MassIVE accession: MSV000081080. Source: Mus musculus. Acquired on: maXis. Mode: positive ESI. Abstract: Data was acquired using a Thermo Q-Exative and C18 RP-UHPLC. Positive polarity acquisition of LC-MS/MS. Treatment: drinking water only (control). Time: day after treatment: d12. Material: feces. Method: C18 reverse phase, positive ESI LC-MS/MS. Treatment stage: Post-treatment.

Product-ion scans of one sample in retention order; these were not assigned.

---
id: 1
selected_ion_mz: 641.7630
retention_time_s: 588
msms:
  117.0900: 47
  175.1303: 41
  177.1095: 35
  333.1825: 40
  389.2465: 67
  410.2495: 47
  429.2716: 36
  439.2710: 46
  447.2853: 100
  449.2666: 42

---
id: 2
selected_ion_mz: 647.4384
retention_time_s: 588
msms:
  117.0894: 62
  175.1318: 46
  233.1722: 45
  313.1931: 46
  389.2446: 80
  447.2846: 100
  449.2636: 49
  505.3294: 56
  563.3677: 64
  621.4111: 47

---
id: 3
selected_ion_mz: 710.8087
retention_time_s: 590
msms:
  99.0784: 81
  117.0886: 82
  157.1181: 62
  175.1301: 88
  389.2404: 69
  447.2797: 87
  505.3224: 100
  563.3638: 62
  621.4059: 76
  707.7898: 69

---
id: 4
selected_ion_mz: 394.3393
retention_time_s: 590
msms:
  106.0642: 1
  134.0942: 16
  135.0987: 2
  178.0477: 1
  206.1165: 1
  251.1673: 1
  282.2127: 1
  322.2474: 6
  323.2531: 7
  394.3401: 100

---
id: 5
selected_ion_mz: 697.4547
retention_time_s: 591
msms:
  115.0723: 5
  117.0891: 7
  157.1199: 3
  175.1292: 3
  233.1712: 4
  389.2461: 4
  409.2591: 4
  505.3237: 3
  679.4512: 4
  697.4532: 100

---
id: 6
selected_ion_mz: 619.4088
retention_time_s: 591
msms:
  117.0896: 9
  389.2424: 8
  393.9635: 11
  415.9662: 7
  419.2568: 8
  477.9823: 19
  539.9971: 33
  558.0076: 15
  563.3629: 8
  619.4044: 100

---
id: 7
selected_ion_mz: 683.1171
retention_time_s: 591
msms:
  87.0435: 4
  115.0732: 4
  117.0896: 5
  133.0849: 4
  157.1187: 4
  175.1323: 4
  405.2385: 4
  505.3222: 4
  563.3665: 4
  683.1121: 100

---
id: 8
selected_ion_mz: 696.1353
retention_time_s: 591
msms:
  99.0792: 91
  115.0730: 89
  117.0884: 92
  133.0829: 83
  175.1321: 64
  389.2431: 100
  447.2842: 83
  505.3253: 64
  563.3655: 65
  692.7859: 73

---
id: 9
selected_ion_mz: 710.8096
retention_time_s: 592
msms:
  117.0879: 82
  157.1211: 51
  175.1297: 84
  380.2358: 58
  389.2416: 98
  447.2818: 100
  505.3212: 71
  707.1183: 60
  707.4504: 80
  707.7933: 47

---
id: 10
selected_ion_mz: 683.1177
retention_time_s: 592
msms:
  108.0845: 3
  115.0734: 5
  117.0892: 3
  133.0833: 4
  175.1309: 3
  389.2457: 4
  421.2352: 3
  447.2829: 3
  505.3246: 4
  683.1144: 100

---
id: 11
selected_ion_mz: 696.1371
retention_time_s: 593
msms:
  115.0738: 69
  117.0886: 59
  175.1321: 58
  363.1931: 58
  447.2857: 95
  483.2964: 100
  505.3263: 67
  563.3682: 78
  679.4478: 58
  692.7806: 94

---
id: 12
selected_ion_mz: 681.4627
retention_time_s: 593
msms:
  115.0735: 72
  117.0894: 71
  175.1312: 58
  233.1702: 60
  319.1675: 60
  389.2475: 87
  447.2842: 100
  461.2830: 61
  505.3265: 96
  679.4492: 74

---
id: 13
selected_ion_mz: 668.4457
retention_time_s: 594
msms:
  108.0830: 4
  117.0903: 7
  157.1205: 6
  175.1307: 4
  233.1712: 4
  389.2438: 6
  447.2858: 6
  505.3224: 7
  563.3660: 4
  668.4385: 100

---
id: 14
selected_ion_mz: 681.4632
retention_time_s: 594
msms:
  117.0893: 100
  133.0841: 30
  233.1719: 35
  313.1962: 31
  389.2483: 47
  447.2866: 41
  505.3266: 31
  563.3666: 32
  621.4088: 30
  679.4517: 39

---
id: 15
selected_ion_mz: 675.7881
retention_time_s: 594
msms:
  115.0728: 60
  117.0895: 65
  133.0833: 71
  313.1956: 52
  377.2118: 62
  389.2455: 50
  403.2454: 51
  432.2621: 100
  432.7630: 51
  447.2893: 64

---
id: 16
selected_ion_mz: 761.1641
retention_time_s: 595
msms:
  115.0747: 4
  117.0895: 7
  157.1209: 4
  233.1704: 3
  468.2884: 3
  505.3191: 3
  563.3637: 3
  607.3821: 4
  723.4799: 4
  761.1630: 100

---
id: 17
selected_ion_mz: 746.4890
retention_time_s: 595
msms:
  117.0905: 6
  175.1285: 4
  391.2216: 4
  417.2588: 3
  449.2617: 3
  463.2835: 3
  468.2946: 3
  681.4258: 3
  709.4578: 4
  746.4882: 100

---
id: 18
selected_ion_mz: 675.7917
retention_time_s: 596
msms:
  115.0745: 77
  117.0910: 68
  389.2484: 100
  403.2415: 75
  435.2529: 58
  447.2898: 80
  461.2870: 76
  505.3294: 75
  548.3474: 69
  563.3722: 67

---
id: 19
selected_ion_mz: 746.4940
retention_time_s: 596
msms:
  99.0792: 3
  115.0717: 3
  117.0896: 3
  133.0844: 4
  233.1720: 3
  438.2751: 3
  461.2832: 2
  593.3840: 2
  697.4338: 3
  746.4912: 100

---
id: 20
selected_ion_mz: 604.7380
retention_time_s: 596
msms:
  117.0894: 5
  389.2474: 6
  433.2719: 7
  447.2922: 5
  467.3047: 4
  489.3249: 3
  505.3318: 4
  547.3499: 4
  563.3733: 7
  604.7339: 100

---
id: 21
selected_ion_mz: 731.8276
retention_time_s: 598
msms:
  108.0859: 5
  115.0764: 4
  117.0919: 5
  157.1217: 3
  175.1328: 4
  233.1793: 3
  405.2468: 3
  410.2593: 3
  695.4551: 3
  731.8253: 100

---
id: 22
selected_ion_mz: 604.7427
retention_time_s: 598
msms:
  175.1354: 4
  375.2371: 4
  390.2581: 4
  431.2802: 4
  433.2762: 4
  448.3022: 5
  491.3156: 4
  505.3354: 4
  549.3603: 5
  604.7411: 100

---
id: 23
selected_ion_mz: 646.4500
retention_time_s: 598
msms:
  117.0913: 95
  233.1755: 95
  347.2049: 84
  388.2415: 73
  405.2492: 100
  438.2897: 87
  446.2852: 82
  447.2937: 76
  463.2886: 73
  505.3372: 88

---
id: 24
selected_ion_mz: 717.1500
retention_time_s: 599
msms:
  108.0848: 3
  117.0906: 6
  133.0850: 4
  197.1147: 4
  333.1904: 3
  391.2323: 3
  419.2614: 4
  447.2895: 4
  709.4707: 3
  717.1470: 100

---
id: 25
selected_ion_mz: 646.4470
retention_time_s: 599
msms:
  117.0907: 80
  388.2440: 58
  389.2517: 100
  405.2450: 63
  417.2621: 62
  446.2844: 53
  447.2954: 66
  505.3361: 58
  563.3763: 51
  621.4197: 52

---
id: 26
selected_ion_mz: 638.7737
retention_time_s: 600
msms:
  108.0858: 60
  115.0752: 63
  117.0895: 100
  175.1327: 76
  389.2499: 97
  405.2439: 78
  424.2695: 75
  447.2907: 63
  505.3314: 82
  563.3779: 62

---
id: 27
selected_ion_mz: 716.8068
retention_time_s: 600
msms:
  108.0848: 4
  115.0746: 5
  117.0893: 8
  175.1322: 5
  233.1746: 5
  433.2709: 3
  447.2856: 5
  505.3299: 3
  563.3711: 4
  716.8064: 100

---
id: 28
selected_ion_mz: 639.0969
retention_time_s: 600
msms:
  108.0851: 5
  117.0895: 7
  351.2260: 4
  361.2177: 5
  389.2479: 5
  447.2894: 7
  482.3100: 5
  505.3319: 5
  621.4126: 7
  639.0920: 100

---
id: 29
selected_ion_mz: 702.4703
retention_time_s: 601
msms:
  108.0831: 7
  115.0726: 6
  117.0898: 4
  175.1298: 6
  177.1121: 5
  389.2467: 4
  419.2553: 5
  421.2413: 4
  563.3697: 4
  702.4648: 100

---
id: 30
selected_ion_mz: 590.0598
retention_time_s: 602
msms:
  117.0937: 4
  331.2048: 5
  351.2291: 4
  389.2471: 9
  438.2794: 7
  447.2942: 6
  448.2986: 4
  505.3290: 7
  563.3682: 5
  590.0593: 100

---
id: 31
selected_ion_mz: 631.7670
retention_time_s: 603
msms:
  117.0893: 74
  371.2393: 60
  380.2454: 61
  389.2507: 71
  395.2486: 80
  419.2566: 84
  424.2696: 84
  447.2919: 100
  453.2878: 55
  453.7916: 66

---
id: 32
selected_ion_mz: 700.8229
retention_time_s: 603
msms:
  87.0436: 64
  117.0910: 100
  175.1339: 45
  403.2501: 47
  433.2774: 44
  447.2944: 58
  490.8163: 43
  505.3361: 45
  563.3796: 55
  621.4180: 45

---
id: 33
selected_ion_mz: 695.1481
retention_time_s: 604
msms:
  115.0743: 91
  117.0915: 100
  133.0864: 93
  175.1323: 79
  377.2143: 91
  403.2509: 88
  447.2936: 92
  461.2928: 81
  490.3135: 96
  621.4224: 93

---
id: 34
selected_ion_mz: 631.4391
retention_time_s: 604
msms:
  313.2015: 49
  361.2211: 52
  389.2513: 100
  395.2525: 44
  409.2684: 33
  419.2591: 36
  424.2751: 43
  438.2859: 44
  447.2955: 51
  453.2908: 40

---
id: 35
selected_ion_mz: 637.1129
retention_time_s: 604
msms:
  117.0916: 100
  175.1349: 60
  361.2231: 67
  389.2530: 50
  447.2953: 75
  482.8125: 63
  505.3318: 49
  563.3838: 54
  593.3897: 52
  621.4180: 72

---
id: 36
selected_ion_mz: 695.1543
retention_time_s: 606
msms:
  117.0926: 95
  319.1800: 64
  374.2325: 63
  389.2565: 77
  432.2749: 100
  435.2620: 74
  447.2987: 98
  505.3415: 63
  519.3423: 62
  679.4729: 70

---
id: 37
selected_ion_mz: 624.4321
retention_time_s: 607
msms:
  477.9963: 7
  540.0139: 12
  622.0381: 100
  624.4302: 47

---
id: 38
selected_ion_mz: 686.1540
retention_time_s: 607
msms:
  117.0928: 62
  175.1354: 64
  389.2561: 84
  391.2352: 51
  439.2837: 53
  447.2983: 100
  505.3395: 53
  526.3480: 56
  621.4238: 58
  679.4702: 51

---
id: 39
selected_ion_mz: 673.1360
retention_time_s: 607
msms:
  99.0812: 4
  115.0766: 4
  117.0928: 7
  175.1375: 4
  255.1646: 4
  389.2557: 5
  447.2980: 4
  505.3409: 4
  621.4236: 4
  673.1279: 100

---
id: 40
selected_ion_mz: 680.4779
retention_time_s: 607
msms:
  117.0938: 65
  333.1946: 54
  381.2394: 68
  389.2569: 91
  409.2717: 80
  438.2928: 65
  439.2841: 100
  447.2976: 97
  467.3102: 69
  505.3419: 55

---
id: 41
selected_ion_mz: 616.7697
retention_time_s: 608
msms:
  117.0918: 79
  373.2449: 60
  375.2420: 69
  389.2544: 82
  402.2624: 83
  409.2733: 75
  431.2853: 59
  433.2836: 100
  438.2913: 86
  447.2990: 75

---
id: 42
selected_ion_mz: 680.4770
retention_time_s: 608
msms:
  117.0928: 73
  133.0875: 72
  389.2553: 100
  391.2354: 63
  410.2598: 70
  447.2985: 92
  449.2767: 61
  468.3033: 59
  505.3406: 69
  563.3829: 69

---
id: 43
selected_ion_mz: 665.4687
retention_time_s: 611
msms:
  117.0921: 100
  347.2122: 71
  389.2567: 88
  405.2536: 93
  409.2719: 60
  417.2713: 74
  446.2903: 55
  447.2971: 94
  475.3151: 71
  563.3875: 67

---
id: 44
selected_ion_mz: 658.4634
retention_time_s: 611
msms:
  108.0873: 6
  117.0932: 6
  186.1268: 5
  389.2582: 5
  419.2693: 4
  447.2999: 5
  477.3149: 4
  505.3409: 8
  621.4285: 5
  658.4556: 100

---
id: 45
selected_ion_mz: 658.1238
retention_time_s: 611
msms:
  117.0932: 6
  175.1363: 4
  361.2264: 4
  389.2564: 6
  447.2996: 8
  482.3238: 4
  563.3852: 4
  621.4274: 4
  651.4402: 4
  658.1205: 100

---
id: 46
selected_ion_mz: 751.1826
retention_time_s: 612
msms:
  233.1738: 3
  389.2570: 3
  447.2960: 3
  476.8052: 4
  505.3375: 6
  563.3820: 4
  621.4216: 3
  679.4657: 4
  737.5157: 3
  751.1799: 100

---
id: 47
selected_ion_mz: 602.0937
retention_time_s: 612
msms:
  331.2131: 61
  380.2513: 79
  389.2570: 100
  409.2742: 77
  438.2932: 59
  438.7961: 71
  447.3000: 96
  505.3457: 65
  525.3548: 59
  563.3834: 53

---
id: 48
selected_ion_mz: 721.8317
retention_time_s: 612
msms:
  117.0922: 6
  175.1350: 6
  233.1796: 3
  389.2571: 3
  417.2726: 3
  446.2881: 3
  463.2964: 3
  533.3508: 3
  621.4312: 4
  721.8304: 100

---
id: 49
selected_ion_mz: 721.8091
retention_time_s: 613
msms:
  108.0838: 3
  117.0891: 3
  133.0838: 3
  157.1194: 3
  313.1946: 3
  389.2427: 3
  417.2546: 3
  447.2866: 3
  505.3260: 2
  721.8074: 100

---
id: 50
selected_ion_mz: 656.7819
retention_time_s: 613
msms:
  117.0901: 72
  175.1299: 53
  361.2165: 51
  419.2547: 68
  424.2618: 77
  447.2848: 71
  453.7865: 56
  482.3061: 56
  505.3258: 100
  621.4089: 55

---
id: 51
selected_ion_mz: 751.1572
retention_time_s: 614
msms:
  101.0582: 4
  117.0891: 7
  175.1310: 6
  186.1220: 5
  447.2741: 9
  505.3257: 4
  523.2974: 4
  563.3661: 9
  737.4878: 4
  751.1560: 100

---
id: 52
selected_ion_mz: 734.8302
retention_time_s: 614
msms:
  117.0892: 89
  177.1096: 69
  363.1921: 52
  367.2120: 52
  389.2441: 53
  409.2595: 62
  505.3244: 100
  563.3642: 83
  621.4053: 83
  679.4530: 54

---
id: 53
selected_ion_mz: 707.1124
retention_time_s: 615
msms:
  87.0391: 4
  115.0687: 4
  117.0851: 6
  175.1240: 3
  233.1646: 4
  361.2030: 3
  419.2464: 3
  447.2705: 3
  563.3521: 3
  707.1089: 100

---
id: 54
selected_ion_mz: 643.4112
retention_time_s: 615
msms:
  117.0847: 6
  233.1636: 5
  331.1901: 6
  389.2268: 6
  431.2565: 5
  433.2549: 6
  447.2712: 9
  505.3079: 6
  563.3516: 6
  643.4031: 100

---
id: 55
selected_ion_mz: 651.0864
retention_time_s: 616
msms:
  117.0842: 77
  175.1249: 57
  389.2347: 83
  395.2323: 100
  424.2520: 77
  438.2677: 63
  447.2712: 74
  453.2714: 53
  477.2813: 59
  505.3107: 76

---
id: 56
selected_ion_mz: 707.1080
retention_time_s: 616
msms:
  117.0839: 5
  175.1244: 3
  389.2327: 5
  439.2572: 3
  439.7549: 2
  446.2547: 2
  447.2687: 3
  505.3054: 3
  563.3475: 3
  707.1069: 100

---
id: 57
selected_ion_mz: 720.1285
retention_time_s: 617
msms:
  117.0849: 100
  432.2454: 92
  447.2662: 82
  461.2638: 95
  490.2912: 86
  505.3079: 81
  563.3453: 73
  621.3901: 74
  716.4383: 93
  717.1013: 85

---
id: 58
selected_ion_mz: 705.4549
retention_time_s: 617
msms:
  99.0735: 100
  117.0842: 97
  175.1242: 72
  233.1629: 71
  389.2321: 88
  409.2474: 64
  410.2350: 70
  447.2709: 65
  505.3080: 72
  563.3472: 66

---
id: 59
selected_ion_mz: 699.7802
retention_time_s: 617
msms:
  117.0849: 82
  175.1246: 91
  233.1631: 72
  381.2137: 64
  389.2296: 88
  410.2352: 74
  439.2545: 81
  447.2715: 100
  468.2777: 99
  497.7925: 73

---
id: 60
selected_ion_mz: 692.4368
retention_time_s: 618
msms:
  108.0800: 4
  115.0689: 3
  117.0847: 6
  175.1239: 4
  389.2295: 4
  433.2560: 4
  447.2700: 6
  505.3114: 3
  563.3450: 5
  692.4335: 100
